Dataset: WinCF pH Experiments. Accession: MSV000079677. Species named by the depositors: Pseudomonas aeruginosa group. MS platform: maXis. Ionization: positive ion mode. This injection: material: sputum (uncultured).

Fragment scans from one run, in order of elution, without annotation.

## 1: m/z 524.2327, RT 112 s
136.075 <1.00>, 231.061 <0.58>, 277.148 <0.29>, 249.159 <0.24>, 250.163 <0.24>, 248.085 <0.22>, 137.074 <0.21>, 264.249 <0.18>, 279.097 <0.17>, 155.116 <0.16>

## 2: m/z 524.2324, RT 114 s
136.075 <1.00>, 279.097 <0.43>, 248.085 <0.42>, 249.159 <0.33>, 133.058 <0.31>, 231.060 <0.30>, 251.102 <0.20>, 188.062 <0.18>, 277.150 <0.18>, 196.021 <0.15>

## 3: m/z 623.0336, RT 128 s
623.035 <1.00>, 540.001 <0.84>, 477.990 <0.46>, 456.082 <0.34>, 540.997 <0.34>, 540.074 <0.29>, 321.227 <0.27>, 289.936 <0.26>, 621.504 <0.26>, 301.748 <0.25>

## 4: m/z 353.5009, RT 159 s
110.071 <1.00>, 120.080 <0.36>, 268.108 <0.25>, 243.161 <0.23>, 243.107 <0.22>, 231.126 <0.22>, 258.093 <0.21>, 225.100 <0.18>, 111.074 <0.18>, 222.087 <0.17>

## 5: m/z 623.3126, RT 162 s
244.128 <1.00>, 559.706 <0.65>, 157.101 <0.60>, 457.730 <0.57>, 127.090 <0.56>, 245.134 <0.56>, 142.956 <0.55>, 340.679 <0.53>, 529.602 <0.53>, 478.045 <0.52>

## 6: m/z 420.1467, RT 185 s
318.127 <1.00>, 354.121 <0.56>, 305.119 <0.42>, 327.133 <0.29>, 120.076 <0.24>, 292.103 <0.23>, 376.146 <0.23>, 324.298 <0.20>, 278.120 <0.19>, 355.187 <0.18>

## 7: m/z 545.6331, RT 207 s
132.101 <1.00>, 245.185 <0.38>, 187.110 <0.34>, 329.145 <0.32>, 214.155 <0.17>, 401.038 <0.17>, 495.650 <0.17>, 533.332 <0.17>, 259.172 <0.16>, 215.103 <0.16>

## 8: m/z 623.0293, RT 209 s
623.038 <1.00>, 477.995 <0.90>, 186.126 <0.80>, 540.013 <0.72>, 558.016 <0.66>, 242.147 <0.63>, 214.123 <0.57>, 295.131 <0.56>, 414.967 <0.50>, 249.102 <0.48>

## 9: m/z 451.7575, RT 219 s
173.128 <1.00>, 201.125 <0.18>, 302.170 <0.14>, 293.164 <0.13>, 401.221 <0.12>, 174.129 <0.11>, 118.085 <0.11>, 402.230 <0.10>, 236.143 <0.09>, 311.199 <0.08>

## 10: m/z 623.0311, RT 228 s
623.030 <1.00>, 558.017 <0.69>, 393.972 <0.43>, 354.948 <0.43>, 241.302 <0.41>, 129.104 <0.41>, 391.959 <0.41>, 183.116 <0.40>, 320.162 <0.39>, 503.955 <0.39>

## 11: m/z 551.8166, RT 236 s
173.128 <1.00>, 219.132 <0.94>, 132.102 <0.28>, 220.133 <0.26>, 201.121 <0.22>, 451.755 <0.22>, 211.140 <0.19>, 386.206 <0.18>, 443.255 <0.16>, 174.132 <0.15>

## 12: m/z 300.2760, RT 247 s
140.142 <1.00>, 141.147 <0.25>, 120.084 <0.20>, 296.023 <0.19>, 152.177 <0.18>, 202.106 <0.18>, 121.064 <0.18>, 158.134 <0.18>, 215.986 <0.18>, 205.198 <0.17>

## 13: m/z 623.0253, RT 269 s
540.009 <1.00>, 446.954 <0.59>, 477.985 <0.56>, 566.233 <0.56>, 159.097 <0.54>, 461.732 <0.54>, 406.907 <0.52>, 160.072 <0.50>, 391.282 <0.50>, 210.191 <0.50>

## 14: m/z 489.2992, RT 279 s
489.297 <1.00>, 413.263 <0.57>, 470.288 <0.55>, 255.089 <0.46>, 301.147 <0.44>, 360.919 <0.44>, 456.073 <0.44>, 463.558 <0.43>, 128.110 <0.42>, 144.078 <0.42>

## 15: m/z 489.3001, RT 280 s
489.298 <1.00>, 413.265 <0.27>, 159.093 <0.19>, 337.699 <0.19>, 470.288 <0.19>, 334.191 <0.19>, 402.198 <0.19>, 286.057 <0.18>, 293.126 <0.18>, 386.297 <0.18>

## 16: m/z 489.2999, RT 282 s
489.300 <1.00>, 413.263 <0.32>, 470.282 <0.25>, 414.271 <0.13>, 395.254 <0.06>, 210.135 <0.06>, 227.137 <0.06>, 471.289 <0.05>, 158.083 <0.04>, 305.839 <0.04>

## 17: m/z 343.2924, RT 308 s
240.231 <1.00>, 183.170 <0.19>, 71.064 <0.16>, 256.905 <0.12>, 241.233 <0.12>, 163.109 <0.12>, 154.940 <0.10>, 214.082 <0.10>, 153.085 <0.10>, 148.073 <0.10>

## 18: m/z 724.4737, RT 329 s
437.193 <1.00>, 438.196 <0.42>, 184.070 <0.12>, 361.273 <0.07>, 439.198 <0.07>, 270.291 <0.06>, 423.727 <0.06>, 453.157 <0.05>, 466.198 <0.05>, 239.139 <0.05>

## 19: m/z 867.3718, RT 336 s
453.167 <1.00>, 454.170 <0.30>, 455.165 <0.12>, 437.202 <0.05>, 456.167 <0.03>

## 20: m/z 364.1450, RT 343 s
154.932 <1.00>, 136.921 <0.59>, 95.023 <0.26>, 190.952 <0.26>, 121.090 <0.21>, 208.964 <0.20>, 209.940 <0.20>, 97.871 <0.19>, 231.982 <0.19>, 272.835 <0.18>

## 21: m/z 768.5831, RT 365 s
184.072 <1.00>, 437.188 <0.26>, 768.581 <0.14>, 710.630 <0.11>, 709.525 <0.11>, 185.073 <0.10>, 227.187 <0.09>, 297.046 <0.09>, 438.934 <0.09>, 351.212 <0.09>

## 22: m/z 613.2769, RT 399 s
335.123 <1.00>, 301.138 <0.83>, 242.279 <0.22>, 134.996 <0.21>, 341.201 <0.16>, 116.086 <0.16>, 433.000 <0.16>, 484.981 <0.16>, 335.162 <0.16>, 333.249 <0.15>

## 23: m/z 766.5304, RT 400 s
184.073 <1.00>, 177.111 <0.20>, 133.084 <0.18>, 291.229 <0.12>, 185.074 <0.08>, 221.135 <0.07>, 627.535 <0.07>, 709.509 <0.05>, 178.118 <0.05>, 175.093 <0.05>

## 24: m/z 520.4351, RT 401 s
242.282 <1.00>, 184.072 <0.36>, 243.287 <0.24>, 142.947 <0.08>, 330.676 <0.08>, 244.295 <0.08>, 411.032 <0.08>, 486.286 <0.08>, 133.087 <0.08>, 337.028 <0.08>

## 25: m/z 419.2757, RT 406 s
419.275 <1.00>, 331.211 <0.11>, 122.057 <0.11>, 93.070 <0.11>, 239.130 <0.10>, 159.118 <0.10>, 159.060 <0.10>, 49.976 <0.09>, 202.061 <0.09>, 171.066 <0.09>

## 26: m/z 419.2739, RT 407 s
419.276 <1.00>, 293.133 <0.16>, 415.100 <0.12>, 187.075 <0.10>, 124.989 <0.10>, 254.309 <0.10>, 243.140 <0.10>, 132.099 <0.09>, 184.069 <0.09>, 283.136 <0.09>

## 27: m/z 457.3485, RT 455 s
457.347 <1.00>, 337.205 <0.18>, 184.074 <0.12>, 121.064 <0.11>, 241.110 <0.09>, 240.148 <0.09>, 229.145 <0.09>, 250.855 <0.09>, 180.951 <0.08>, 289.256 <0.08>

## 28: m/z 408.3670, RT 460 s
184.073 <1.00>, 264.268 <0.48>, 265.271 <0.31>, 124.998 <0.23>, 133.086 <0.19>, 253.121 <0.16>, 343.223 <0.14>, 139.078 <0.13>, 329.206 <0.13>, 227.166 <0.13>

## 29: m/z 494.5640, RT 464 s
494.564 <1.00>, 322.345 <0.16>, 340.361 <0.12>, 341.356 <0.07>, 323.347 <0.07>, 240.272 <0.06>, 313.285 <0.06>, 145.099 <0.06>, 221.199 <0.06>, 381.211 <0.06>

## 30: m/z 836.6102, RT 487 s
184.073 <1.00>, 185.074 <0.21>, 362.273 <0.11>, 578.524 <0.07>, 577.512 <0.07>, 778.595 <0.06>, 142.019 <0.06>, 125.000 <0.06>, 472.360 <0.06>, 208.001 <0.06>

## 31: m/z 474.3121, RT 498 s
362.188 <1.00>, 306.124 <0.51>, 363.187 <0.24>, 250.063 <0.17>, 418.251 <0.17>, 362.237 <0.12>, 200.144 <0.10>, 419.270 <0.09>, 347.201 <0.08>, 165.157 <0.07>

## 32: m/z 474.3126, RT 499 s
362.185 <1.00>, 306.123 <0.66>, 363.191 <0.51>, 250.060 <0.31>, 418.247 <0.21>, 245.268 <0.13>, 321.726 <0.13>, 403.204 <0.12>, 389.296 <0.12>, 283.762 <0.12>

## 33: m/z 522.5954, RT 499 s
522.594 <1.00>, 239.060 <0.16>, 480.518 <0.15>, 184.073 <0.14>, 135.120 <0.14>, 270.324 <0.14>, 189.076 <0.13>, 254.246 <0.12>, 477.373 <0.11>, 269.305 <0.11>

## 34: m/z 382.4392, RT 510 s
382.439 <1.00>, 298.268 <0.18>, 230.134 <0.15>, 254.909 <0.14>, 131.161 <0.14>, 187.230 <0.14>, 48.991 <0.13>, 266.274 <0.13>, 158.189 <0.13>, 125.000 <0.12>

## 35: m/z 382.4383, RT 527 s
382.439 <1.00>, 130.158 <0.15>, 242.287 <0.11>, 245.264 <0.09>, 214.255 <0.09>, 184.069 <0.08>, 224.094 <0.08>, 265.249 <0.08>, 255.127 <0.07>, 244.263 <0.07>

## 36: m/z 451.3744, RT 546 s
230.247 <1.00>, 226.250 <0.93>, 436.474 <0.88>, 446.710 <0.70>, 448.380 <0.68>, 254.285 <0.59>, 138.126 <0.54>, 198.223 <0.53>, 139.078 <0.50>, 312.336 <0.49>

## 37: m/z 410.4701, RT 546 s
410.471 <1.00>, 184.073 <0.16>, 264.264 <0.14>, 242.282 <0.12>, 124.999 <0.11>, 172.175 <0.08>, 277.170 <0.08>, 200.198 <0.06>, 373.189 <0.06>, 186.181 <0.06>

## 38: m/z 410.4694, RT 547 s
410.467 <1.00>, 184.071 <0.11>, 264.262 <0.07>, 318.879 <0.06>, 158.186 <0.06>, 217.249 <0.06>, 109.101 <0.06>, 205.047 <0.06>, 302.269 <0.05>, 167.111 <0.05>

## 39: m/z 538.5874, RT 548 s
536.574 <1.00>, 538.587 <0.43>, 284.290 <0.18>, 282.312 <0.12>, 95.087 <0.10>, 521.594 <0.09>, 286.305 <0.09>, 256.264 <0.09>, 284.341 <0.09>, 536.691 <0.09>

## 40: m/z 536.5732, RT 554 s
536.575 <1.00>, 268.261 <0.21>, 520.581 <0.18>, 284.292 <0.15>, 269.262 <0.12>, 534.576 <0.12>, 123.118 <0.09>, 184.074 <0.09>, 280.300 <0.09>, 392.014 <0.09>

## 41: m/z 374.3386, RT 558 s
150.090 <1.00>, 374.337 <0.30>, 132.078 <0.22>, 137.142 <0.16>, 133.089 <0.14>, 123.081 <0.14>, 134.091 <0.11>, 214.131 <0.10>, 265.151 <0.10>, 106.073 <0.10>

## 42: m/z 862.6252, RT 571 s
520.505 <1.00>, 264.267 <0.84>, 184.072 <0.64>, 522.586 <0.33>, 844.621 <0.23>, 510.561 <0.22>, 521.508 <0.22>, 282.281 <0.20>, 502.493 <0.20>, 503.496 <0.19>

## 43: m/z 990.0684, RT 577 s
510.558 <1.00>, 511.565 <0.25>, 510.619 <0.17>, 508.578 <0.10>, 139.090 <0.10>, 512.563 <0.09>, 482.528 <0.07>, 508.697 <0.07>, 506.619 <0.06>, 575.509 <0.06>

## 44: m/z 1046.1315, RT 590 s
510.560 <1.00>, 511.565 <0.47>, 512.560 <0.20>, 832.597 <0.15>, 509.547 <0.13>, 537.592 <0.13>, 184.094 <0.12>, 508.580 <0.12>, 524.605 <0.12>, 761.602 <0.12>

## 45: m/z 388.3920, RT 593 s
388.393 <1.00>, 212.075 <0.07>, 149.025 <0.07>, 359.904 <0.07>, 95.087 <0.06>, 312.322 <0.06>, 151.083 <0.05>, 275.040 <0.05>, 193.082 <0.05>, 207.171 <0.05>

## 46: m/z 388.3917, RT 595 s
388.392 <1.00>, 148.112 <0.12>, 180.129 <0.10>, 97.102 <0.09>, 297.365 <0.09>, 302.836 <0.09>, 135.004 <0.09>, 165.095 <0.08>, 350.836 <0.08>, 273.213 <0.08>

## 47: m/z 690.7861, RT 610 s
184.074 <1.00>, 438.494 <0.33>, 690.779 <0.29>, 439.519 <0.25>, 166.094 <0.25>, 494.577 <0.17>, 185.071 <0.16>, 344.141 <0.15>, 438.411 <0.15>, 688.766 <0.15>

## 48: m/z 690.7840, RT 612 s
184.073 <1.00>, 690.786 <0.38>, 124.085 <0.25>, 438.500 <0.22>, 204.124 <0.18>, 378.346 <0.17>, 482.544 <0.16>, 439.502 <0.15>, 156.133 <0.14>, 688.771 <0.14>

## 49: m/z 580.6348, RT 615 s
282.316 <1.00>, 254.285 <0.55>, 492.549 <0.32>, 283.322 <0.18>, 493.561 <0.17>, 256.259 <0.16>, 255.292 <0.14>, 494.566 <0.12>, 289.223 <0.11>, 323.331 <0.10>

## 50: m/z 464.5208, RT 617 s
464.518 <1.00>, 242.282 <0.25>, 462.505 <0.17>, 95.086 <0.12>, 461.338 <0.12>, 321.974 <0.12>, 165.135 <0.12>, 209.151 <0.12>, 111.117 <0.11>, 133.088 <0.11>

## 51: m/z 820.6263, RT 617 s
184.073 <1.00>, 438.505 <0.35>, 510.566 <0.18>, 536.574 <0.17>, 760.580 <0.15>, 185.076 <0.13>, 164.010 <0.13>, 761.549 <0.12>, 146.981 <0.12>, 763.570 <0.12>

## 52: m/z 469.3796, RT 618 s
287.174 <1.00>, 450.509 <0.90>, 244.263 <0.75>, 254.286 <0.61>, 109.100 <0.50>, 240.268 <0.49>, 466.542 <0.47>, 258.277 <0.44>, 104.970 <0.40>, 338.319 <0.38>

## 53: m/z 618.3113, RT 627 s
521.223 <1.00>, 333.068 <0.69>, 523.220 <0.57>, 522.222 <0.36>, 524.224 <0.16>, 334.070 <0.16>, 335.068 <0.15>, 522.305 <0.12>, 124.087 <0.12>, 615.632 <0.10>

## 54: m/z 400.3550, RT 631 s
400.358 <1.00>, 113.061 <0.09>, 161.017 <0.09>, 111.117 <0.09>, 129.071 <0.09>, 97.104 <0.09>, 157.118 <0.08>, 188.107 <0.08>, 209.121 <0.08>, 163.145 <0.08>

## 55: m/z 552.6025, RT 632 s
254.283 <1.00>, 282.315 <0.78>, 550.626 <0.59>, 492.552 <0.37>, 552.606 <0.30>, 240.271 <0.28>, 264.268 <0.27>, 226.255 <0.26>, 510.559 <0.25>, 283.318 <0.23>

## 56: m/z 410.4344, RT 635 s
410.435 <1.00>, 159.157 <0.25>, 186.181 <0.25>, 186.206 <0.15>, 255.292 <0.13>, 298.313 <0.13>, 140.076 <0.13>, 125.093 <0.13>, 158.153 <0.12>, 259.278 <0.12>

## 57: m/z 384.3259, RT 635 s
384.324 <1.00>, 175.062 <0.14>, 382.403 <0.14>, 149.135 <0.11>, 188.107 <0.11>, 232.976 <0.11>, 127.077 <0.10>, 187.094 <0.10>, 310.358 <0.10>, 365.066 <0.10>

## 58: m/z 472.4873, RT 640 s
472.484 <1.00>, 104.976 <0.07>, 221.146 <0.06>, 117.084 <0.06>, 235.245 <0.06>, 272.307 <0.06>, 132.098 <0.06>, 191.101 <0.06>, 221.190 <0.06>, 469.519 <0.05>

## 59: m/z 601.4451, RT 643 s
405.298 <1.00>, 545.378 <0.48>, 406.300 <0.24>, 546.384 <0.19>, 599.467 <0.15>, 165.099 <0.15>, 283.278 <0.12>, 166.104 <0.12>, 483.500 <0.12>, 101.059 <0.11>

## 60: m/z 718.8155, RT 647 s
184.073 <1.00>, 718.815 <0.23>, 716.797 <0.10>, 577.509 <0.09>, 578.522 <0.08>, 184.005 <0.06>, 715.552 <0.06>, 80.074 <0.06>, 510.572 <0.06>, 289.111 <0.06>

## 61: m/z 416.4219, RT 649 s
416.421 <1.00>, 307.760 <0.10>, 149.027 <0.09>, 109.099 <0.09>, 151.151 <0.09>, 396.710 <0.08>, 277.183 <0.08>, 147.083 <0.08>, 243.204 <0.08>, 279.125 <0.08>

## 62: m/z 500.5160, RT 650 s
500.516 <1.00>, 497.547 <0.68>, 498.555 <0.30>, 272.294 <0.25>, 244.259 <0.23>, 254.284 <0.20>, 254.241 <0.19>, 479.535 <0.16>, 268.300 <0.15>, 245.267 <0.14>

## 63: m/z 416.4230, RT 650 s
416.423 <1.00>, 124.086 <0.12>, 313.271 <0.09>, 261.211 <0.09>, 137.167 <0.08>, 116.105 <0.07>, 171.058 <0.07>, 203.136 <0.07>, 133.059 <0.07>, 347.341 <0.07>

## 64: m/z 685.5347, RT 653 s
685.538 <1.00>, 560.581 <0.08>, 150.090 <0.06>, 463.194 <0.05>, 549.461 <0.05>, 677.465 <0.05>, 601.480 <0.05>, 124.100 <0.05>, 424.510 <0.05>, 553.427 <0.05>

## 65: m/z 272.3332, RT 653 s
230.172 <1.00>, 148.109 <0.37>, 232.165 <0.16>, 185.120 <0.14>, 155.087 <0.14>, 123.094 <0.14>, 211.177 <0.14>, 230.973 <0.13>, 104.061 <0.13>, 124.108 <0.13>

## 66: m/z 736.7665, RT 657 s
184.128 <1.00>, 185.135 <0.25>, 607.571 <0.24>, 663.654 <0.18>, 608.572 <0.14>, 551.499 <0.12>, 177.164 <0.11>, 609.567 <0.10>, 610.685 <0.10>, 664.651 <0.10>

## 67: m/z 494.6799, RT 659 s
494.679 <1.00>, 492.697 <0.07>, 492.819 <0.05>, 236.741 <0.04>, 158.200 <0.04>, 203.043 <0.04>, 409.166 <0.04>, 478.940 <0.04>, 435.681 <0.04>, 464.657 <0.03>

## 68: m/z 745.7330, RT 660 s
184.128 <1.00>, 685.644 <0.33>, 686.646 <0.20>, 603.722 <0.16>, 663.659 <0.11>, 185.132 <0.11>, 607.578 <0.11>, 551.486 <0.10>, 164.056 <0.07>, 339.401 <0.07>

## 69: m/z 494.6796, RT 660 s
494.680 <1.00>, 281.302 <0.07>, 302.220 <0.06>, 307.280 <0.05>, 344.342 <0.05>, 455.279 <0.05>, 492.698 <0.05>, 492.442 <0.04>, 491.490 <0.04>, 412.275 <0.04>

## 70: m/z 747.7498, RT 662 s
184.129 <1.00>, 685.646 <0.36>, 607.580 <0.20>, 686.651 <0.19>, 687.656 <0.18>, 185.131 <0.18>, 551.504 <0.17>, 663.651 <0.15>, 107.119 <0.14>, 233.242 <0.12>

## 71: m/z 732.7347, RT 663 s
184.129 <1.00>, 687.655 <0.43>, 688.656 <0.38>, 607.571 <0.31>, 393.419 <0.19>, 587.783 <0.15>, 663.652 <0.14>, 339.392 <0.13>, 340.399 <0.13>, 309.315 <0.11>

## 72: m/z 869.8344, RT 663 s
207.186 <1.00>, 209.168 <0.34>, 208.173 <0.31>, 165.162 <0.07>, 205.202 <0.06>, 124.123 <0.05>, 206.198 <0.05>, 209.209 <0.05>, 204.211 <0.04>, 150.110 <0.04>

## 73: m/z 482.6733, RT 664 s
482.675 <1.00>, 480.691 <0.28>, 465.664 <0.16>, 464.656 <0.08>, 348.711 <0.08>, 466.665 <0.07>, 247.289 <0.07>, 140.187 <0.07>, 470.422 <0.07>, 480.755 <0.06>

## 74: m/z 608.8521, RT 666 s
606.832 <1.00>, 520.743 <0.98>, 552.732 <0.86>, 521.737 <0.83>, 606.878 <0.77>, 466.675 <0.76>, 608.851 <0.70>, 356.183 <0.69>, 492.688 <0.56>, 130.137 <0.54>

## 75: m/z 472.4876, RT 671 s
472.487 <1.00>, 469.544 <0.11>, 470.543 <0.07>, 340.328 <0.05>, 381.900 <0.04>, 159.967 <0.04>, 361.347 <0.04>, 125.102 <0.04>, 240.268 <0.03>, 287.316 <0.03>

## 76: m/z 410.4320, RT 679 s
410.434 <1.00>, 140.144 <0.50>, 124.037 <0.45>, 186.181 <0.44>, 144.137 <0.44>, 239.135 <0.41>, 130.070 <0.38>, 159.155 <0.38>, 270.286 <0.38>, 253.155 <0.36>

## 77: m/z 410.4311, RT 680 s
410.429 <1.00>, 158.153 <0.65>, 186.182 <0.29>, 109.099 <0.28>, 327.224 <0.28>, 286.304 <0.27>, 173.096 <0.26>, 371.193 <0.26>, 143.141 <0.26>, 367.252 <0.26>

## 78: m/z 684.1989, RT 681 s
429.087 <1.00>, 355.069 <0.91>, 359.027 <0.87>, 299.057 <0.54>, 361.021 <0.49>, 431.084 <0.48>, 356.064 <0.46>, 239.093 <0.45>, 221.083 <0.44>, 430.082 <0.37>

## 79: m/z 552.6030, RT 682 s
282.312 <1.00>, 254.281 <0.59>, 550.619 <0.36>, 283.316 <0.29>, 464.517 <0.29>, 552.609 <0.29>, 311.291 <0.26>, 270.275 <0.25>, 255.284 <0.23>, 535.566 <0.21>

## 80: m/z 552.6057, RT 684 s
254.282 <1.00>, 282.315 <0.86>, 550.593 <0.51>, 492.547 <0.40>, 550.624 <0.34>, 226.252 <0.34>, 552.610 <0.34>, 283.317 <0.24>, 534.557 <0.24>, 255.287 <0.22>

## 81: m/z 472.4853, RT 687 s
472.485 <1.00>, 469.543 <0.67>, 470.540 <0.26>, 260.261 <0.11>, 432.421 <0.11>, 130.161 <0.10>, 166.111 <0.10>, 427.331 <0.09>, 179.175 <0.09>, 109.108 <0.09>

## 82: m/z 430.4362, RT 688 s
430.439 <1.00>, 428.393 <0.33>, 327.221 <0.14>, 373.223 <0.14>, 163.000 <0.13>, 92.865 <0.13>, 374.269 <0.13>, 193.082 <0.12>, 136.115 <0.11>, 240.272 <0.11>

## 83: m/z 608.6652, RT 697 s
282.312 <1.00>, 284.288 <0.31>, 283.316 <0.27>, 520.579 <0.24>, 608.671 <0.16>, 552.559 <0.15>, 285.294 <0.12>, 606.687 <0.12>, 606.651 <0.11>, 521.571 <0.11>

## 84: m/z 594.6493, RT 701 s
282.311 <1.00>, 254.284 <0.68>, 538.594 <0.31>, 492.547 <0.24>, 285.291 <0.22>, 245.102 <0.22>, 594.641 <0.21>, 506.553 <0.15>, 324.254 <0.14>, 283.315 <0.14>

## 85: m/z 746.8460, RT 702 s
184.073 <1.00>, 466.534 <0.33>, 467.535 <0.23>, 746.848 <0.16>, 744.831 <0.15>, 605.551 <0.11>, 185.074 <0.09>, 606.555 <0.09>, 135.117 <0.07>, 487.554 <0.06>

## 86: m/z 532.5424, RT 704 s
532.546 <1.00>, 271.320 <0.19>, 260.235 <0.18>, 313.183 <0.17>, 149.134 <0.16>, 80.001 <0.14>, 149.015 <0.14>, 226.193 <0.14>, 177.111 <0.13>, 268.294 <0.13>

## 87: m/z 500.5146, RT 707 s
500.515 <1.00>, 254.282 <0.14>, 226.257 <0.10>, 395.440 <0.09>, 497.541 <0.08>, 255.282 <0.07>, 269.299 <0.07>, 459.223 <0.07>, 193.194 <0.07>, 189.132 <0.06>

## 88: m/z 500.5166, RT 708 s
500.516 <1.00>, 497.554 <0.12>, 282.311 <0.11>, 498.546 <0.08>, 444.847 <0.07>, 479.539 <0.07>, 236.096 <0.06>, 497.820 <0.06>, 254.280 <0.06>, 269.311 <0.06>

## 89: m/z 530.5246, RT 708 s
530.525 <1.00>, 124.086 <0.46>, 528.501 <0.44>, 112.091 <0.42>, 254.258 <0.41>, 197.138 <0.41>, 234.143 <0.36>, 247.207 <0.36>, 528.565 <0.34>, 264.168 <0.34>

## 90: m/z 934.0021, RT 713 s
482.527 <1.00>, 480.548 <0.56>, 483.531 <0.33>, 481.553 <0.21>, 484.532 <0.12>, 452.480 <0.11>, 479.500 <0.08>, 525.583 <0.05>, 467.541 <0.05>, 484.188 <0.05>

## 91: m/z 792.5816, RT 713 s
184.072 <1.00>, 508.547 <0.27>, 735.519 <0.17>, 605.547 <0.12>, 466.532 <0.10>, 164.005 <0.10>, 522.584 <0.10>, 790.606 <0.09>, 523.593 <0.09>, 356.743 <0.09>

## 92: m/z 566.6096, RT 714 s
282.314 <1.00>, 264.265 <0.71>, 283.319 <0.45>, 284.295 <0.40>, 510.564 <0.37>, 256.267 <0.32>, 254.280 <0.29>, 452.482 <0.26>, 511.566 <0.23>, 564.597 <0.23>

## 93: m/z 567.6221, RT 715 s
282.316 <1.00>, 264.269 <0.66>, 284.293 <0.30>, 452.477 <0.27>, 269.311 <0.24>, 520.623 <0.24>, 510.562 <0.23>, 183.087 <0.23>, 283.317 <0.23>, 240.271 <0.22>

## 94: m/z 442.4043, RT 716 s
442.406 <1.00>, 149.136 <0.15>, 230.252 <0.14>, 125.063 <0.14>, 176.071 <0.13>, 305.164 <0.12>, 163.097 <0.12>, 214.098 <0.11>, 201.123 <0.10>, 345.771 <0.10>

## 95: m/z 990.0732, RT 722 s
482.529 <1.00>, 480.550 <0.63>, 481.553 <0.29>, 483.534 <0.24>, 484.534 <0.09>, 508.542 <0.07>, 480.441 <0.05>, 464.142 <0.04>, 482.213 <0.03>, 390.195 <0.03>

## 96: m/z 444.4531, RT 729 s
444.453 <1.00>, 213.010 <0.16>, 358.694 <0.15>, 199.217 <0.14>, 409.726 <0.14>, 124.090 <0.13>, 246.189 <0.13>, 442.321 <0.13>, 148.097 <0.13>, 425.704 <0.13>

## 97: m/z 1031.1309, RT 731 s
522.595 <1.00>, 523.598 <0.70>, 494.565 <0.39>, 524.577 <0.24>, 525.578 <0.12>, 482.522 <0.09>, 526.578 <0.08>, 523.702 <0.07>, 520.539 <0.07>, 522.680 <0.07>

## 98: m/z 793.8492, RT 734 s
508.546 <1.00>, 509.549 <0.79>, 184.074 <0.63>, 511.545 <0.21>, 164.002 <0.18>, 494.559 <0.18>, 536.581 <0.18>, 286.309 <0.16>, 735.529 <0.12>, 355.064 <0.12>

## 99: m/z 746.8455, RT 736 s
184.072 <1.00>, 746.843 <0.25>, 185.075 <0.12>, 744.830 <0.09>, 508.546 <0.07>, 406.323 <0.07>, 494.566 <0.06>, 603.532 <0.06>, 211.236 <0.05>, 121.047 <0.05>

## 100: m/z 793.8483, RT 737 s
508.546 <1.00>, 184.073 <0.29>, 509.552 <0.23>, 271.161 <0.10>, 511.552 <0.08>, 605.542 <0.08>, 510.560 <0.08>, 483.539 <0.07>, 264.272 <0.07>, 463.464 <0.06>

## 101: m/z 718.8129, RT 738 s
184.072 <1.00>, 718.816 <0.47>, 716.798 <0.36>, 577.524 <0.21>, 185.076 <0.15>, 494.559 <0.15>, 207.119 <0.14>, 715.567 <0.13>, 184.110 <0.12>, 160.077 <0.12>

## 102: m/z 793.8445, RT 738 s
508.544 <1.00>, 184.071 <0.71>, 509.547 <0.52>, 536.577 <0.34>, 511.561 <0.22>, 605.544 <0.18>, 510.557 <0.17>, 494.557 <0.16>, 258.277 <0.13>, 186.081 <0.12>

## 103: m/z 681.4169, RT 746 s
681.416 <1.00>, 381.137 <0.45>, 189.158 <0.19>, 437.193 <0.16>, 438.197 <0.13>, 383.133 <0.13>, 325.078 <0.12>, 326.078 <0.11>, 327.082 <0.10>, 678.809 <0.10>

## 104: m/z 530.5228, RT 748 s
530.522 <1.00>, 359.217 <0.14>, 378.239 <0.14>, 110.071 <0.14>, 264.268 <0.13>, 252.226 <0.12>, 217.082 <0.12>, 489.482 <0.12>, 135.001 <0.11>, 208.103 <0.11>

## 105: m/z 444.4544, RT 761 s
444.454 <1.00>, 208.110 <0.10>, 307.148 <0.10>, 359.226 <0.09>, 294.094 <0.09>, 124.093 <0.08>, 260.168 <0.08>, 153.980 <0.08>, 347.890 <0.08>, 379.231 <0.08>

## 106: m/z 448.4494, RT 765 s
448.450 <1.00>, 175.143 <0.13>, 446.453 <0.12>, 198.226 <0.12>, 252.235 <0.12>, 232.185 <0.11>, 197.183 <0.10>, 405.258 <0.10>, 258.274 <0.09>, 402.091 <0.09>

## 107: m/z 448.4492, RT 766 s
448.448 <1.00>, 196.177 <0.20>, 422.101 <0.16>, 124.087 <0.14>, 445.436 <0.13>, 134.999 <0.13>, 389.304 <0.13>, 431.426 <0.12>, 343.213 <0.12>, 155.028 <0.11>

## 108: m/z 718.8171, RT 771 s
718.822 <1.00>, 184.073 <0.73>, 496.595 <0.16>, 181.081 <0.15>, 494.566 <0.15>, 716.740 <0.12>, 226.982 <0.11>, 483.351 <0.11>, 481.256 <0.11>, 716.549 <0.11>

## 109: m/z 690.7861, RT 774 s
690.787 <1.00>, 184.074 <0.36>, 494.564 <0.33>, 282.314 <0.25>, 688.765 <0.25>, 218.923 <0.21>, 335.215 <0.19>, 123.041 <0.18>, 495.575 <0.17>, 153.089 <0.17>

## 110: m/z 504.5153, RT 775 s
504.517 <1.00>, 481.135 <0.09>, 284.310 <0.09>, 111.119 <0.08>, 301.219 <0.08>, 322.354 <0.08>, 403.246 <0.08>, 483.790 <0.08>, 501.332 <0.08>, 242.284 <0.08>

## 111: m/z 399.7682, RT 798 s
339.221 <1.00>, 337.203 <0.78>, 331.215 <0.70>, 313.202 <0.42>, 357.232 <0.32>, 314.204 <0.25>, 163.016 <0.23>, 338.208 <0.22>, 184.071 <0.21>, 311.189 <0.20>

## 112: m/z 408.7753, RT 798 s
331.216 <1.00>, 337.199 <0.64>, 184.074 <0.48>, 332.215 <0.46>, 313.201 <0.42>, 357.230 <0.40>, 339.216 <0.35>, 321.207 <0.29>, 343.194 <0.28>, 350.231 <0.27>

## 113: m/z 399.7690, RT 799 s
339.220 <1.00>, 337.202 <0.90>, 331.215 <0.57>, 357.230 <0.55>, 338.200 <0.31>, 313.202 <0.31>, 321.206 <0.29>, 332.221 <0.24>, 355.216 <0.22>, 258.048 <0.20>

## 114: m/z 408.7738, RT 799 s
331.216 <1.00>, 184.074 <0.50>, 264.265 <0.42>, 337.203 <0.39>, 295.194 <0.36>, 250.941 <0.32>, 313.203 <0.31>, 349.223 <0.25>, 232.925 <0.24>, 355.194 <0.24>
